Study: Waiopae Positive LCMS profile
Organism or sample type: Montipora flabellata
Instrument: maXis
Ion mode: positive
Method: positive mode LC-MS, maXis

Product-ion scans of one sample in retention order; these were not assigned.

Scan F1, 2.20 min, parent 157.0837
```text
157.0830   100.0
115.9618   51.3
95.9726   44.5
98.0624   41.2
139.9621   40.3
133.9735   21.9
119.9686   10.1
```

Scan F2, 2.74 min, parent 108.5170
```text
86.0034   100.0
87.0040   95.0
90.9503   75.0
```

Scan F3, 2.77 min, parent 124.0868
```text
124.0896   100.0
91.0316   90.9
79.0221   89.1
106.0741   85.4
82.0232   81.8
102.0319   74.6
100.0343   70.9
```

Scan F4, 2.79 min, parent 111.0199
```text
99.0131   100.0
87.0044   31.5
88.0221   24.8
100.0126   20.7
108.0203   20.7
96.0075   20.1
90.0024   17.5
97.0306   16.9
83.0910   16.3
88.0026   12.8
91.0074   12.8
109.0187   10.2
79.0168   9.9
87.8816   9.0
100.8623   7.6
```

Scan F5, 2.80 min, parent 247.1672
```text
205.1309   100.0
124.0876   50.4
193.9348   35.1
151.0785   34.2
247.1639   28.8
165.1132   27.9
130.9890   26.1
223.1328   26.1
164.0750   23.4
228.1506   22.5
198.9342   20.7
206.1100   17.1
216.9742   4.5
```

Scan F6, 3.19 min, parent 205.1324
```text
205.1322   100.0
178.1222   13.8
196.1406   5.2
93.1304   3.4
178.1539   3.2
179.1265   3.2
119.9598   2.7
159.9975   2.4
166.0855   2.4
145.0183   1.7
203.0328   1.4
178.8392   0.9
```

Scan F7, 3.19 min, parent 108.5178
```text
96.0090   100.0
87.0021   84.0
97.0097   48.9
90.9519   30.9
```

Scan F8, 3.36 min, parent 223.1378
```text
167.1945   100.0
156.1204   82.7
212.1281   80.0
97.9654   73.4
164.0802   73.4
160.9775   70.7
205.1310   66.7
164.0394   62.7
161.1062   58.6
211.1273   52.0
154.9599   49.3
212.0963   46.7
163.0680   44.0
141.9542   42.7
166.1241   38.7
187.1177   37.3
216.9715   36.0
140.9598   34.7
```

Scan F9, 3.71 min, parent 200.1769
```text
183.1501   100.0
156.1401   40.7
184.1546   11.5
158.9429   8.7
85.0692   8.3
103.9468   7.2
111.0418   7.0
114.9519   6.9
115.9625   6.6
142.9759   6.2
137.9682   6.1
137.0937   5.9
176.9692   5.9
123.0788   5.4
132.9603   5.4
157.1374   5.3
183.0948   4.8
129.0550   4.3
```

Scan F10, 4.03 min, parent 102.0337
```text
88.0228   100.0
79.0178   58.8
97.0290   33.1
100.0335   28.6
91.0259   14.6
88.0028   12.6
82.0178   10.9
97.8655   9.5
92.0055   7.6
100.1148   7.6
84.9812   7.0
91.1018   3.4
88.0867   2.5
```

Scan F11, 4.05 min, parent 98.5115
```text
88.0270   100.0
97.0074   94.0
96.0115   88.0
87.0018   84.0
88.1178   40.0
```

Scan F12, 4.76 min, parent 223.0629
```text
223.0641   100.0
139.0538   37.8
105.0341   35.1
207.0339   34.4
150.0268   33.1
209.0489   30.4
107.0530   28.4
160.9872   27.0
179.1156   27.0
207.0699   25.7
159.0078   25.0
208.1414   23.0
159.9680   20.3
177.0492   20.3
204.0708   20.3
153.9562   19.6
165.0644   19.6
192.0010   19.6
```

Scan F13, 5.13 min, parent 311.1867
```text
255.1294   100.0
237.1082   72.1
294.1838   46.4
251.1312   35.7
287.1464   35.7
159.0835   35.0
181.1228   34.3
211.8039   33.6
295.2317   30.7
293.1703   27.1
183.0601   26.4
246.9954   26.4
295.1873   25.7
191.0769   25.0
209.1204   25.0
246.2303   25.0
263.1609   25.0
163.1062   24.3
```

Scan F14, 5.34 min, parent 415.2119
```text
119.0870   100.0
415.2113   24.8
135.0816   19.1
171.1461   18.3
222.2339   14.4
413.2748   14.4
225.1424   13.9
81.0322   13.6
111.0440   13.6
231.1005   13.6
336.6522   13.1
228.0937   12.3
269.0182   12.0
291.1393   10.1
300.2166   10.1
281.1376   9.8
111.0838   9.5
242.0949   9.3
```

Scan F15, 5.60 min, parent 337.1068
```text
337.1032   100.0
111.0416   25.9
124.0843   25.9
125.0297   25.9
169.0891   25.9
260.1621   25.9
158.0964   25.3
181.9930   24.1
191.9678   22.9
304.0452   22.4
161.1360   21.2
245.0734   20.6
313.1123   20.0
291.0946   18.8
217.1027   18.2
318.1142   17.7
319.2181   17.7
121.0619   15.9
```

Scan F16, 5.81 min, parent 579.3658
```text
301.1804   100.0
303.1938   25.2
133.0843   22.6
301.7069   20.4
362.0689   17.5
342.1911   16.8
132.0495   16.4
261.0907   14.2
478.0307   14.2
577.4607   14.2
183.0520   13.9
302.1795   13.5
324.1512   12.8
447.1891   12.8
259.0321   12.4
397.1784   12.4
302.2148   12.0
392.1106   12.0
```

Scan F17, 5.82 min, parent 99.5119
```text
91.5046   100.0
99.5120   81.6
83.0547   80.0
90.5049   70.0
```

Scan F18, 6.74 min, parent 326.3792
```text
326.3814   100.0
186.2241   14.9
318.0306   11.5
185.2135   11.3
287.2008   10.0
267.1606   8.9
302.1634   7.8
324.8717   7.8
264.9899   7.1
314.0293   7.1
311.6870   6.7
224.1414   6.5
266.1175   6.5
201.0352   5.8
266.7114   5.8
299.0848   5.8
324.2269   5.8
324.6818   5.0
```

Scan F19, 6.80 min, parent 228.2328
```text
85.1005   100.0
99.1172   89.0
113.1314   88.2
169.1945   57.6
127.1495   53.1
117.9622   21.2
164.9291   20.0
111.1129   18.0
184.0995   17.1
181.0956   15.9
160.0903   15.5
114.1325   15.1
86.1035   13.9
83.0818   13.5
214.1364   13.1
116.9639   12.7
95.0823   12.2
98.8830   11.4
```

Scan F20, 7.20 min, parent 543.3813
```text
117.0934   100.0
186.1309   81.5
364.1916   50.4
204.1456   47.9
221.1214   44.5
307.1996   42.0
255.1510   40.3
157.1010   39.5
438.2398   39.5
204.1087   38.6
215.1497   37.8
219.0006   37.8
101.0944   37.0
285.1223   36.1
540.3743   36.1
203.1242   35.3
389.2428   35.3
473.1362   35.3
```

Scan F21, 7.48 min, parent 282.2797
```text
282.2756   100.0
265.2527   47.4
99.0802   29.6
247.2401   23.6
111.1197   17.0
135.1242   15.6
112.0813   14.5
115.0670   14.0
149.1247   14.0
121.1060   13.7
97.0606   13.1
177.1784   13.1
123.1171   12.3
95.0882   12.1
170.1900   12.1
170.1563   11.5
196.2063   11.5
266.0907   11.0
```

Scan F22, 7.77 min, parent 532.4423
```text
329.2186   100.0
515.4066   86.4
143.0157   70.8
307.1188   51.8
115.0255   49.2
347.2259   44.7
496.9070   36.7
516.4225   36.7
93.0729   28.6
89.0040   28.1
341.7352   28.1
477.3658   27.6
211.0580   24.6
213.0797   24.1
144.0289   22.6
329.2799   22.1
455.3491   21.1
530.3347   20.6
```

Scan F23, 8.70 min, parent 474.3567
```text
474.3543   100.0
249.0679   26.7
361.1947   19.5
306.1358   17.9
362.2304   15.8
360.2252   13.9
472.3303   13.9
83.0549   10.9
273.1302   10.2
171.0761   8.6
213.1180   8.6
362.1919   8.6
363.1862   8.4
169.0484   8.1
250.1116   8.1
111.0462   7.9
196.0036   7.9
256.0901   7.9
```

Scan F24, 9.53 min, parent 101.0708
```text
101.0711   100.0
98.0102   13.6
95.9376   1.2
```

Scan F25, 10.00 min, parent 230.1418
```text
230.1416   100.0
188.9767   12.9
124.0909   7.8
179.9851   7.0
205.0444   6.7
213.1241   6.7
109.0086   6.0
213.1080   5.9
149.0804   5.4
185.0107   5.4
187.9568   5.4
119.9667   5.2
189.1199   5.2
206.9944   5.2
146.9624   4.7
171.0712   4.7
213.1149   4.6
107.0597   4.1
```
